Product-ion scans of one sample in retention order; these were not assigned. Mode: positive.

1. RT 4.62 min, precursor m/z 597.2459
595.3792:100 102.0698:94 444.9108:92 554.0891:88 146.0938:83 594.6899:83 254.2984:80 415.1560:80 474.1731:80 594.8279:78 251.8199:77 332.2115:77 155.1075:75 190.1168:75 445.2424:75 594.4813:75 555.9173:71 384.2787:69 177.1146:68 445.2046:66 556.8091:66 322.1270:65 123.0411:63 559.1121:63 595.2537:63 284.1342:62 179.1222:60 188.1001:58

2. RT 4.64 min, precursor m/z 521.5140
519.3215:100 406.2321:47 195.1012:45 260.1735:45 153.0943:43 184.0747:42 489.4859:42 361.1819:40 451.4314:39 253.1288:38 123.0852:38 370.1310:37 419.9008:37 498.4763:35 167.1122:35 490.2918:35 503.3315:35 456.9821:34 494.7387:32 365.2471:32 427.0131:31 359.8557:30 159.0476:28 297.0878:28 373.0000:28 519.2839:28 262.9314:27 314.0251:27

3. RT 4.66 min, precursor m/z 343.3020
240.2328:100 241.2380:39 250.0545:12 189.0946:11 137.0058:11 300.1444:10 181.1651:10 197.1017:10 235.1702:10 174.0297:10 150.0248:9 318.1109:9 337.0268:9 146.0713:9 82.9186:8 302.0020:8 299.1800:7 226.2187:6 234.0151:6 341.1415:6 247.1712:5 242.2470:5 240.7565:5 210.0952:5 258.7599:4 244.3047:4 240.0377:4 240.9480:2

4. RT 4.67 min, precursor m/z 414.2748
275.8371:100 377.2236:53 251.1823:49 387.1429:47 261.2208:45 364.1678:45 195.1150:41 278.2913:38 412.3427:38 269.1006:37 411.3384:37 96.9138:36 296.1897:35 321.2131:35 398.2227:35 287.1303:33 328.9732:32 360.2596:32 217.1505:31 191.9731:16 380.6865:14

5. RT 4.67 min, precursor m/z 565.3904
215.1465:100 563.4142:100 283.0918:92 309.1673:90 366.8154:86 408.9717:79 557.6353:77 243.1491:76 323.8683:76 331.1096:73 358.1439:70 131.0695:66 133.0888:63 260.1798:63 437.2503:63 291.1635:62 550.3712:61 235.0268:59 479.2253:59 563.3560:59 245.0579:58 225.0709:56 469.1555:56 563.2361:55 177.1091:54 432.0399:54 479.2689:54 266.1450:52

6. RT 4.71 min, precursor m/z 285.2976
240.2315:100 241.2348:42 265.2107:31 163.1513:30 125.0954:29 277.2564:29 243.9128:28 177.1646:26 127.8838:24 139.1122:24 207.0948:23 245.0359:20 219.0339:20 250.9960:20 142.8640:19 151.0085:18 173.1539:18 122.0211:17 135.1117:17 256.1226:15 240.8150:8 255.9124:7 215.0734:6 172.0742:5

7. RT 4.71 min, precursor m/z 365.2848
116.9212:100 248.9668:75 234.9381:73 339.2182:70 259.0479:69 325.1010:67 347.2249:66 129.0521:62 168.9821:62 298.6775:59 344.0435:58 295.0981:53 347.0692:53 111.0792:51 363.2150:51 174.0243:49 226.9553:49 348.1450:49 180.0712:48 363.1846:48 329.2148:45 242.9534:42 363.2455:42 240.2287:36 262.2217:36 345.1664:36 307.2667:34 163.0344:32

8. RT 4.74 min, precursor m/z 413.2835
93.9416:100 362.2595:78 378.3405:76 135.0029:64 346.0981:63 267.2688:61 397.2616:61 261.1141:58 342.0124:57 237.1511:54 345.8761:54 380.1424:51 164.8687:50 293.2002:50 380.2355:49 198.9129:44 393.2817:43 411.2556:42 411.3363:40 364.1442:39 395.1939:39 218.9188:38 303.2232:38 93.9571:35 252.9952:35 312.1970:35 178.0713:7

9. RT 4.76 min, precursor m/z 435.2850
297.9893:100 420.2375:100 381.0891:86 193.0905:77 261.1555:77 391.2751:77 297.1483:74 415.2555:74 373.2253:73 290.8875:70 415.2271:70 433.2506:70 136.1495:68 369.2227:64 394.9521:64 295.1075:59 403.0363:59 227.9750:58 303.0599:55 333.1936:53 296.2263:52 171.1041:50 233.1171:47 433.2138:47 363.4150:44 386.3002:44 416.3145:41 353.2640:39

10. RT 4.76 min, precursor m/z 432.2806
423.1960:100 234.7941:81 317.0991:78 322.2113:75 409.2439:72 173.0147:71 325.2580:69 347.0311:68 233.8560:66 290.1109:63 405.6892:63 415.2587:60 172.1050:57 311.1777:56 399.2463:56 349.2067:53 366.8712:53 273.1197:51 351.2026:51 370.2055:50 376.2683:49 417.7245:49 346.8940:47 365.1696:47 371.8695:46 416.2415:44 261.1748:43 372.2072:40

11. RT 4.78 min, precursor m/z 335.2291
327.6951:100 200.0195:90 181.1589:85 172.0943:83 273.1193:83 171.0336:76 317.9034:76 125.8974:74 293.1551:74 168.0747:71 333.0260:69 333.2065:69 325.0638:64 288.1278:57 251.0391:53 333.1675:47 331.7346:41 255.2656:36 333.1059:21 248.9893:9

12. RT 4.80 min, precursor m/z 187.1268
187.1260:100 148.0443:43 110.0973:38 127.0951:38 118.9671:34 128.9882:33 159.9865:33 145.1077:31 147.9789:26 116.9508:16 182.9226:7 139.8847:5

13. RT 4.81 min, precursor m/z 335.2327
256.1628:100 333.1219:82 333.3128:76 319.2778:71 333.2111:71 210.1056:66 231.0644:66 241.1846:66 270.9433:61 214.9236:56 230.0674:56 313.2093:56 203.8423:50 276.9801:40

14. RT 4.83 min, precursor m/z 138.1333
138.1324:100 129.9754:61 107.0559:54 93.0448:53 126.0292:52 121.0445:49 116.9638:45 120.0875:43 136.1076:40 100.9865:23

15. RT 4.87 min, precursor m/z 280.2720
278.1842:100 223.2410:91 241.0306:88 278.2439:84 195.1783:79 193.9404:75 250.2520:73 232.1218:66 167.0807:62 143.9049:55 263.1950:54 137.1055:46 251.0742:45 124.0646:30

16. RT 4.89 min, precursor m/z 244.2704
121.0163:100 156.9038:100 135.0075:81 205.1176:78 119.0499:73 233.0475:73 169.1836:72 219.1395:70 134.0105:67 207.0486:67 185.8710:62 105.8633:61 123.0804:59 221.9675:53 236.0798:47 162.1208:25 210.2389:16

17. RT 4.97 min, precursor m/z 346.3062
227.1994:100 295.9973:57 78.0897:53 325.9442:49 323.1624:47 134.8965:44 282.0776:42 301.0614:41 300.9130:40 83.0798:36 254.2373:35 303.9512:35 306.8478:34 192.9470:31 263.0016:31 330.2982:29 228.9196:27

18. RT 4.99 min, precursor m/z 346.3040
227.1976:100 145.1393:63 220.0861:54 242.0823:52 262.9468:52 228.2050:51 247.1113:49 324.7598:48 133.0334:47 154.0728:47 232.1220:45 140.0947:43 261.9410:43 325.0432:42 293.0946:41 246.1457:40 221.0909:37 234.9256:36 282.0309:36 291.1595:35 182.8236:32 173.1327:30 305.8379:30 287.2140:29 308.6875:18 322.0652:16 319.3693:12 164.8533:5

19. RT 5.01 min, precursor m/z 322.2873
305.2603:100 314.2634:95 312.1371:83 313.7688:81 248.2417:79 303.2231:79 149.1313:75 247.1609:73 304.7700:71 313.0729:71 213.1892:70 305.7613:70 272.2328:67 278.9350:67 263.1533:64 297.2378:64 304.1316:64 285.3017:62 209.0980:59 312.7561:57 160.1330:56 234.2124:56 206.9341:52 260.0091:51 212.0286:49 306.2416:49 283.3255:46 305.1874:46

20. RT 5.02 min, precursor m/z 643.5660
626.5275:100 627.5185:80 609.4948:65 610.4872:57 135.0005:40 611.7336:40 428.2216:35 415.2276:34 175.1098:33 267.1545:32 110.0351:31 557.6339:30 559.3079:29 582.9742:29 495.3571:29 627.4092:28 173.1274:27 266.0729:27 393.1869:26 611.4285:26 641.2358:26 473.2664:25 313.9537:25 453.9449:25 390.1664:24 459.2512:24 205.0492:23 336.1316:23

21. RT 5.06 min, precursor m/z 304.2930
259.0284:100 238.2618:84 278.1083:83 130.0575:79 225.0526:76 275.1199:76 286.2707:76 234.9409:69 256.2625:67 257.0020:67 260.9631:67 229.0101:66 160.1180:64 188.9630:59 99.9080:55 199.0056:53 215.0995:50 233.0750:47 205.1434:19

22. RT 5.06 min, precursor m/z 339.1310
211.1026:100 303.1921:87 244.9983:83 149.0173:79 211.1315:74 163.1461:72 256.8999:72 337.1924:58 337.2417:58 309.9230:57 140.8896:47 237.0807:41 293.1390:40 299.2242:28 294.3189:25

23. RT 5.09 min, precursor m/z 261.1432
219.0810:100 245.1356:100 203.0599:98 258.2510:83 143.9912:71 175.2233:71 174.0479:69

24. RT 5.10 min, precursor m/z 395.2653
393.2202:100 149.1340:49 335.1442:47 368.1120:44 330.9790:42 352.1962:42 355.8840:39 367.2001:39 311.1752:38 285.1308:37 377.2272:37 339.1669:36 164.9328:34 223.0424:34 361.2608:32 342.2263:29 324.2441:28 267.1195:28 379.0884:27 262.9278:26 191.1082:25 239.2459:25 378.2210:18 379.0264:18 389.2282:18 340.1166:14

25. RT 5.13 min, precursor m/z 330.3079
294.2807:100 264.2676:43 265.0361:33 312.2800:28 114.9162:25 278.7664:25 107.0740:24 295.9435:22 108.0863:22 211.1986:21 288.9406:21 313.2852:21 282.0284:21 147.0711:18 310.6984:18 166.0798:18 205.8656:17 252.2337:17 275.1965:17 295.2832:16 254.2984:15 210.1358:15 239.9886:14 192.9559:12 281.8981:11 214.7471:3 179.8847:2

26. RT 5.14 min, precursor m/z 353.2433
351.2131:100 351.2794:98 305.1293:76 306.1590:72 353.2394:70 218.1722:66 290.9397:64 160.1285:63 351.2489:61 319.9450:60 334.9080:57 308.0979:54 219.1815:51 350.2315:51 147.8274:49 288.9305:49 331.0085:42 301.0727:37 305.1050:36 217.0539:27 299.9069:16

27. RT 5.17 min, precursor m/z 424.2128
392.3324:100 273.1867:92 408.8151:89 305.1467:84 401.4339:82 125.0155:75 295.1874:72 254.2508:71 398.9857:71 297.1428:69 357.2147:66 119.0308:64 242.1853:64 265.0815:64 305.3240:62 387.3586:62 329.9125:61 371.0850:59 266.7916:57 339.2114:56 340.9544:54 375.2247:54 340.2126:48 390.2149:46 297.0399:43 407.2797:38 386.4467:36 323.0097:26

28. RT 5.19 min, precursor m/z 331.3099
294.2864:100 273.2195:49 151.1530:46 246.8774:43 169.1220:35 211.1985:35 288.1868:35 295.0609:35 289.7495:33 315.2393:30 272.1122:29 237.9675:28 312.2610:28 295.8852:26 275.1997:21 107.9539:17 259.0802:17 293.2691:15 329.1719:14

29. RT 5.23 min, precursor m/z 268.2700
258.1395:100 250.8451:96 254.9016:91 213.2276:87 126.9698:80 224.0721:80 128.9619:67 129.9512:36

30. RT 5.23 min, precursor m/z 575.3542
387.2399:100 557.3295:81 227.1258:73 539.3215:68 540.3135:68 416.2246:57 158.0329:53 555.5325:49 363.2269:45 149.9396:43 260.9380:43 153.0906:42 456.8720:41 538.4583:41 245.1407:41 331.9866:41 415.2458:40 573.2909:40 107.0873:39 207.0378:39 279.0322:39 399.2437:39 404.9538:39 526.9860:39 125.0979:37 229.1462:37 515.6959:37 210.9326:36

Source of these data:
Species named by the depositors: Homo sapiens
Mass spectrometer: maXis
Study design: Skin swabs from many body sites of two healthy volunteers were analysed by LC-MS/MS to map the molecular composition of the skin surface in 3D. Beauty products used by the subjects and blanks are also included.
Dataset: 3D molecular analysis of skin surface -man -Woman. MS/MS Data
